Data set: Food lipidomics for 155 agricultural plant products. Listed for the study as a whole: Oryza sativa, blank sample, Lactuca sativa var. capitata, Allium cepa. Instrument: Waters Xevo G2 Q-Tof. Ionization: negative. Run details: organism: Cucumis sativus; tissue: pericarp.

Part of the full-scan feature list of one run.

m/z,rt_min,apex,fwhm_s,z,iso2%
182.838,2.11,1.9e2,3,-,-
821.510,2.11,5.1e2,3,-,-
867.516,2.11,2.6e2,2,-,-
134.039,2.11,2.3e2,2,-,-
819.493,2.12,3.3e2,1,-,-
857.486,2.12,3.1e2,3,-,-
162.841,2.12,2.1e2,1,-,-
137.012,2.12,2.5e2,4,-,-
884.500,2.13,3.1e2,4,-,-
768.452,2.13,2.8e2,2,-,-
865.498,2.13,2.7e2,2,-,-
900.498,2.14,3.6e2,3,-,-
885.491,2.14,2.1e2,3,-,-
873.488,2.14,3.2e2,3,-,-
201.803,2.14,1.9e2,5,-,-
671.472,2.15,4.0e2,8,-,-
162.840,2.15,2.3e2,3,-,-
297.869,2.15,4.1e2,3,-,-
261.892,2.16,2.8e2,4,-,-
693.442,2.16,2.2e2,3,-,-
299.206,2.16,3.6e2,6,-,-
144.924,2.16,2.8e2,5,-,-
107.026,2.16,2.1e2,4,-,-
550.348,2.17,6.8e2,2,-,-
673.264,2.19,4.3e2,4,-,-
600.336,2.19,3.4e2,4,-,-
1058.657,2.19,2.0e2,4,-,-
1059.686,2.20,3.1e2,4,-,-
628.375,2.20,2.5e2,3,-,-
551.359,2.20,2.3e2,3,-,-
201.803,2.21,2.9e2,2,-,-
160.842,2.22,2.9e2,3,-,-
225.798,2.23,3.1e2,2,-,-
123.058,2.23,2.6e2,6,-,-
694.453,2.23,2.2e2,1,-,-
243.897,2.23,2.8e2,1,-,-
695.474,2.23,2.8e2,2,-,-
144.886,2.23,2.7e2,3,-,-
299.872,2.23,2.4e2,2,-,-
401.093,2.23,2.0e2,3,-,-
142.883,2.23,2.0e2,3,-,-
297.874,2.24,4.2e2,2,-,-
162.843,2.24,3.2e2,2,-,-
320.721,2.25,4.3e2,3,-,-
137.009,2.26,3.6e2,2,-,-
142.881,2.26,2.3e2,2,-,-
669.462,2.26,5.2e2,1,-,-
259.818,2.26,2.1e2,4,-,-
257.818,2.26,5.7e2,3,-,-
146.964,2.26,2.3e2,2,-,-
263.895,2.26,2.2e2,2,-,-
401.083,2.26,2.2e2,3,-,-
261.893,2.27,4.4e2,4,-,-
106.044,2.28,2.1e2,2,-,-
299.874,2.28,2.4e2,2,-,-
199.806,2.29,7.1e2,9,-,-
271.231,2.29,4.8e2,4,-,-
320.718,2.29,3.4e2,5,-,-
661.433,2.29,2.3e2,4,-,-
142.885,2.29,3.8e2,2,-,-
660.438,2.29,3.3e2,2,-,-
201.800,2.29,2.7e2,3,-,-
255.826,2.30,7.2e2,6,-,-
200.862,2.30,2.2e2,2,-,-
124.052,2.30,1.9e2,2,-,-
695.452,2.31,4.2e2,3,-,-
134.894,2.31,2.2e2,5,-,-
146.962,2.31,2.2e2,2,-,-
142.882,2.31,2.9e2,1,-,-
200.859,2.31,2.5e2,2,-,-
813.513,2.32,2.5e2,2,-,-
514.120,2.33,2.6e2,1,-,-
322.714,2.33,3.3e2,2,-,-
101.934,2.33,2.2e2,3,-,-
259.821,2.34,2.7e2,4,-,-
591.270,2.34,2.4e2,3,-,-
322.718,2.34,3.5e2,2,-,-
223.838,2.34,2.4e2,2,-,-
121.040,2.34,1.9e2,3,-,-
694.458,2.34,1.9e2,2,-,-
160.844,2.35,3.6e2,6,-,-
695.467,2.35,3.3e2,2,-,-
691.434,2.35,2.4e2,1,-,-
591.262,2.36,2.6e2,2,-,-
770.466,2.36,5.6e2,3,-,-
693.450,2.36,3.1e2,10,-,-
299.863,2.36,2.0e2,2,-,-
753.436,2.37,2.4e2,1,-,-
243.903,2.38,2.4e2,5,-,-
116.928,2.38,2.3e2,7,-,-
676.428,2.38,4.2e2,2,-,-
259.817,2.38,3.1e2,4,-,-
115.921,2.38,2.3e2,3,-,-
406.154,2.39,4.0e2,3,-,-
863.493,2.39,3.2e2,4,-,-
498.076,2.39,2.8e2,3,-,-
438.058,2.40,7.5e2,3,-,-
379.154,2.41,3.5e2,3,-,-
101.936,2.42,2.8e2,7,-,-
182.838,2.42,2.1e2,4,-,-
396.122,2.43,5.1e2,4,-,-
480.312,2.43,4.8e2,3,-,-
782.462,2.44,7.0e2,4,-,-
107.026,2.44,3.4e2,5,-,-
121.043,2.44,2.0e2,6,-,-
136.051,2.45,2.4e2,6,-,-
870.484,2.45,2.4e2,4,-,-
607.406,2.45,2.0e2,3,-,-
144.883,2.45,3.0e2,6,-,-
142.883,2.45,2.7e2,6,-,-
162.840,2.45,2.6e2,3,-,-
121.036,2.45,2.0e2,1,-,-
322.721,2.45,2.6e2,2,-,-
635.385,2.46,5.0e2,3,-,-
144.924,2.46,3.4e2,5,-,-
146.967,2.47,2.5e2,3,-,-
144.883,2.49,4.3e2,2,-,-
669.444,2.49,3.1e2,2,-,-
695.469,2.49,2.8e2,2,-,-
142.887,2.49,2.8e2,2,-,-
671.468,2.50,4.8e2,5,-,-
658.416,2.50,2.3e2,1,-,-
693.452,2.50,6.0e2,3,-,-
243.902,2.51,3.4e2,3,-,-
130.039,2.51,3.0e2,2,-,-
160.841,2.51,2.9e2,5,-,-
223.838,2.51,2.8e2,2,-,-
669.457,2.51,2.7e2,1,-,-
127.051,2.52,1.9e2,2,-,-
746.462,2.53,7.0e2,3,-,-
851.523,2.53,2.6e2,1,-,-
760.252,2.53,2.6e2,3,-,-
121.044,2.54,2.8e2,3,-,-
144.923,2.54,2.5e2,2,-,-
134.897,2.54,2.1e2,1,-,-
255.825,2.54,6.5e2,4,-,-
635.389,2.54,4.9e2,2,-,-
101.933,2.54,3.4e2,3,-,-
652.424,2.55,6.0e2,3,-,-
159.974,2.55,3.7e2,3,-,-
636.393,2.56,4.2e2,3,-,-
320.713,2.56,2.9e2,3,-,-
159.979,2.56,2.2e2,2,-,-
653.427,2.57,4.7e2,2,-,-
693.469,2.57,2.9e2,1,-,-
322.718,2.58,3.8e2,4,-,-
671.475,2.58,3.7e2,3,-,-
760.256,2.58,2.4e2,5,-,-
768.465,2.58,2.3e2,2,-,-
134.035,2.58,2.2e2,3,-,-
851.521,2.58,2.1e2,2,-,-
762.252,2.58,4.6e2,1,-,-
101.934,2.59,2.2e2,3,-,-
297.877,2.59,2.0e2,3,-,-
872.519,2.60,4.6e2,3,-,-
669.446,2.60,5.2e2,2,-,-
662.416,2.60,2.8e2,4,-,-
121.046,2.60,1.9e2,2,-,-
653.431,2.61,6.0e2,3,-,-
320.718,2.61,4.0e2,3,-,-
322.712,2.61,2.8e2,2,-,-
160.841,2.61,2.7e2,2,-,-
634.413,2.61,4.5e2,2,-,-
695.462,2.61,2.6e2,3,-,-
142.881,2.61,1.9e2,3,-,-
106.042,2.61,2.4e2,2,-,-
107.025,2.62,2.1e2,2,-,-
647.438,2.62,2.0e2,1,-,-
872.532,2.63,4.8e2,3,-,-
144.884,2.63,3.4e2,2,-,-
785.493,2.63,5.3e2,1,-,-
916.555,2.63,4.8e2,1,1,-
144.924,2.63,2.0e2,1,-,-
669.456,2.64,4.4e2,2,-,-
324.714,2.64,3.5e2,3,-,-
322.717,2.64,2.2e2,4,-,-
670.447,2.65,3.5e2,1,-,-
180.841,2.65,7.5e2,3,-,-
134.896,2.65,2.7e2,1,-,-
263.897,2.66,2.5e2,3,-,-
142.882,2.67,2.4e2,2,-,-
259.823,2.67,2.0e2,4,-,-
916.557,2.68,3.6e2,2,-,-
127.054,2.68,2.2e2,3,-,-
693.451,2.68,4.3e2,3,-,-
144.880,2.68,3.4e2,3,-,-
379.158,2.68,7.5e2,2,-,-
221.843,2.68,6.9e2,7,-,-
669.458,2.68,5.1e2,2,-,-
380.159,2.68,3.9e2,3,-,-
144.928,2.68,2.2e2,4,-,-
160.840,2.69,3.5e2,2,-,-
107.025,2.69,2.5e2,3,-,-
987.551,2.69,2.0e2,2,-,-
199.805,2.69,6.7e2,5,-,-
645.417,2.69,5.6e2,5,-,-
162.843,2.69,2.2e2,2,-,-
101.937,2.70,3.4e2,2,-,-
259.816,2.70,3.1e2,3,-,-
136.051,2.70,2.0e2,3,-,-
1066.547,2.70,1.9e2,2,-,-
995.554,2.71,2.9e2,2,-,-
130.042,2.71,2.3e2,4,-,-
998.586,2.71,5.0e2,2,-,-
160.846,2.71,3.5e2,2,-,-
255.825,2.71,5.1e2,10,-,-
1004.542,2.72,6.9e2,3,1,-
762.249,2.72,2.8e2,3,-,-
1128.557,2.72,2.7e2,3,-,-
101.934,2.72,2.6e2,1,-,-
997.579,2.72,6.3e2,4,-,-
164.834,2.72,4.4e2,2,-,-
123.058,2.72,2.4e2,2,-,-
257.823,2.73,7.3e2,2,-,-
949.572,2.73,4.2e2,2,-,-
693.451,2.73,3.1e2,4,-,-
106.041,2.73,2.0e2,4,-,-
225.798,2.73,1.9e2,2,-,-
199.807,2.73,7.2e2,4,-,-
1030.562,2.73,6.3e2,4,-,-
671.474,2.73,4.7e2,3,-,-
1065.536,2.73,4.7e2,2,1,-
635.402,2.73,3.1e2,3,-,-
672.475,2.74,3.5e2,2,-,-
855.510,2.75,2.0e2,2,-,-
839.520,2.75,3.2e2,2,-,-
257.820,2.76,3.6e2,4,-,-
732.456,2.76,2.2e2,4,-,-
831.497,2.76,6.0e2,4,-,-
998.568,2.76,3.0e2,2,-,-
322.712,2.76,2.9e2,3,-,-
221.847,2.77,6.4e2,2,-,-
116.931,2.77,2.7e2,2,-,-
854.529,2.77,4.1e2,4,-,-
137.034,2.78,2.5e2,3,-,-
144.877,2.78,2.3e2,2,-,-
671.465,2.78,5.6e2,4,-,-
838.525,2.78,4.2e2,3,-,-
322.719,2.78,3.4e2,2,-,-
864.496,2.78,2.3e2,2,-,-
136.049,2.78,2.1e2,2,-,-
829.477,2.78,5.7e2,3,-,-
144.923,2.78,2.7e2,2,-,-
832.511,2.79,3.5e2,2,-,-
864.509,2.80,4.9e2,2,1,-
838.543,2.80,4.0e2,3,-,-
766.486,2.80,2.7e2,2,-,-
109.044,2.80,5.4e2,3,-,-
863.496,2.80,4.4e2,3,-,-
833.511,2.80,3.4e2,3,-,-
221.840,2.81,6.3e2,1,-,-
669.437,2.81,3.0e2,2,-,-
766.472,2.81,2.1e2,4,-,-
101.934,2.81,3.7e2,2,-,-
695.468,2.82,3.1e2,4,-,-
839.529,2.82,2.0e2,1,-,-
199.804,2.82,5.1e2,4,-,-
257.820,2.82,4.7e2,2,-,-
693.450,2.82,4.0e2,2,-,-
297.870,2.82,2.0e2,2,-,-
669.456,2.83,4.4e2,4,-,-
164.839,2.83,2.2e2,2,-,-
830.512,2.83,2.7e2,3,-,-
119.029,2.83,2.4e2,2,-,-
136.053,2.83,2.1e2,4,-,-
222.829,2.83,2.0e2,3,-,-
855.507,2.84,3.1e2,2,-,-
225.802,2.84,2.6e2,1,-,-
854.520,2.84,2.5e2,2,-,-
144.889,2.85,2.4e2,3,-,-
130.042,2.85,2.0e2,3,-,-
255.828,2.85,4.6e2,3,-,-
123.057,2.85,3.6e2,1,-,-
320.720,2.85,3.3e2,2,-,-
918.571,2.85,3.0e2,5,1,-
671.468,2.86,5.8e2,5,-,-
159.978,2.86,2.4e2,3,-,-
162.840,2.86,2.3e2,4,-,-
121.042,2.87,3.1e2,1,-,-
695.455,2.87,2.6e2,2,-,-
137.009,2.88,4.9e2,1,-,-
257.824,2.88,4.7e2,5,-,-
830.516,2.88,3.7e2,2,-,-
384.166,2.88,3.1e2,2,-,-
911.601,2.88,2.9e2,2,-,-
255.823,2.88,4.3e2,1,-,-
928.584,2.88,6.3e2,2,-,-
996.555,2.88,2.6e2,2,-,-
356.169,2.89,7.0e2,4,-,-
180.841,2.89,6.9e2,6,-,-
945.600,2.89,6.0e2,5,-,-
669.450,2.89,5.0e2,8,-,-
723.460,2.89,3.5e2,4,-,-
962.575,2.89,2.7e2,2,-,-
136.054,2.89,2.4e2,4,-,-
107.026,2.89,2.4e2,3,-,-
259.816,2.89,2.2e2,3,-,-
134.036,2.89,2.1e2,5,-,-
376.135,2.89,1.9e2,1,-,-
775.478,2.90,3.7e2,3,1,-
759.479,2.90,3.3e2,4,-,-
374.134,2.91,6.9e2,3,-,-
739.453,2.91,3.6e2,3,-,-
121.045,2.91,2.6e2,2,-,-
941.506,2.91,2.5e2,2,-,-
416.074,2.91,2.2e2,3,-,-
221.841,2.91,4.8e2,5,-,-
672.473,2.93,3.2e2,2,-,-
695.478,2.93,2.4e2,2,-,-
946.597,2.93,2.3e2,2,-,-
357.166,2.94,3.2e2,4,-,-
910.586,2.94,2.6e2,5,-,-
199.807,2.94,6.6e2,7,-,-
827.510,2.94,4.6e2,3,-,-
101.934,2.95,3.2e2,3,-,-
123.056,2.95,2.1e2,2,-,-
169.880,2.95,2.0e2,3,-,-
774.498,2.95,4.0e2,2,-,-
669.462,2.95,3.0e2,5,-,-
527.293,2.95,2.7e2,2,-,-
137.006,2.95,3.5e2,1,-,-
144.881,2.95,2.4e2,4,-,-
873.546,2.95,2.3e2,1,-,-
903.482,2.96,7.5e2,3,-,-
833.511,2.96,6.5e2,3,-,-
859.554,2.96,3.9e2,2,-,-
827.489,2.96,3.9e2,4,-,-
225.801,2.96,3.0e2,2,-,-
790.523,2.96,2.8e2,4,1,-
823.496,2.96,2.8e2,2,-,-
865.504,2.96,2.6e2,2,-,-
887.483,2.96,2.5e2,4,-,-
874.538,2.97,2.1e2,2,-,-
844.502,2.97,4.4e2,3,-,-
255.820,2.97,4.1e2,1,-,-
823.484,2.97,2.2e2,4,-,-
695.444,2.97,2.1e2,2,-,-
101.931,2.97,5.2e2,2,-,-
950.517,2.97,2.1e2,2,-,-
148.051,2.97,2.0e2,4,-,-
890.536,2.98,3.5e2,2,-,-
789.502,2.98,6.4e2,1,-,-
832.507,2.98,2.2e2,4,-,-
847.515,2.99,3.6e2,2,-,-
322.719,2.99,3.2e2,2,-,-
255.826,2.99,3.4e2,3,-,-
831.485,2.99,3.3e2,2,-,-
860.552,2.99,2.0e2,1,-,-
844.520,3.00,4.0e2,2,-,-
849.517,3.00,2.6e2,3,-,-
768.481,3.00,6.6e2,3,-,-
946.591,3.00,3.7e2,2,-,-
750.472,3.00,2.1e2,2,-,-
858.559,3.00,7.0e2,3,-,-
199.807,3.00,5.2e2,1,-,-
381.178,3.00,1.9e2,2,-,-
829.526,3.01,5.5e2,2,1,69
257.819,3.01,3.7e2,4,-,-
945.587,3.01,2.6e2,2,-,-
752.494,3.02,4.0e2,3,-,-
770.488,3.02,2.6e2,1,-,-
119.024,3.02,2.2e2,2,-,-
200.858,3.02,2.0e2,6,-,-
160.840,3.02,2.2e2,2,-,-
807.526,3.02,2.7e2,1,-,-
693.443,3.03,3.3e2,4,-,-
669.455,3.03,3.9e2,3,-,-
829.510,3.04,3.6e2,2,-,-
134.895,3.04,2.9e2,2,-,-
728.539,3.04,2.0e2,2,-,-
159.976,3.05,3.2e2,3,-,-
160.843,3.05,2.5e2,2,-,-
257.816,3.05,5.7e2,2,-,-
148.046,3.05,4.7e2,2,-,-
912.582,3.05,2.3e2,2,-,-
975.591,3.05,2.2e2,3,-,-
121.046,3.05,2.1e2,2,-,-
671.471,3.05,5.1e2,2,1,-
856.546,3.05,4.7e2,2,-,-
958.618,3.05,3.4e2,3,1,30
700.471,3.05,2.3e2,2,-,-
199.805,3.06,6.5e2,1,-,-
945.588,3.06,6.3e2,3,-,-
833.522,3.06,3.4e2,2,-,-
134.036,3.06,3.0e2,2,-,-
695.472,3.07,4.0e2,7,-,-
116.023,3.07,2.4e2,2,-,-
963.604,3.07,2.4e2,3,-,-
937.576,3.07,1.9e2,5,1,-
866.589,3.07,4.6e2,2,-,-
991.579,3.07,3.6e2,4,1,-
320.722,3.07,2.1e2,4,-,-
793.511,3.08,5.6e2,3,-,-
957.533,3.08,2.4e2,3,-,-
856.539,3.09,4.0e2,2,-,-
861.577,3.09,3.9e2,2,-,-
107.027,3.09,3.3e2,3,-,-
958.496,3.09,3.1e2,3,-,-
930.621,3.09,3.0e2,2,-,-
936.570,3.09,2.6e2,8,-,-
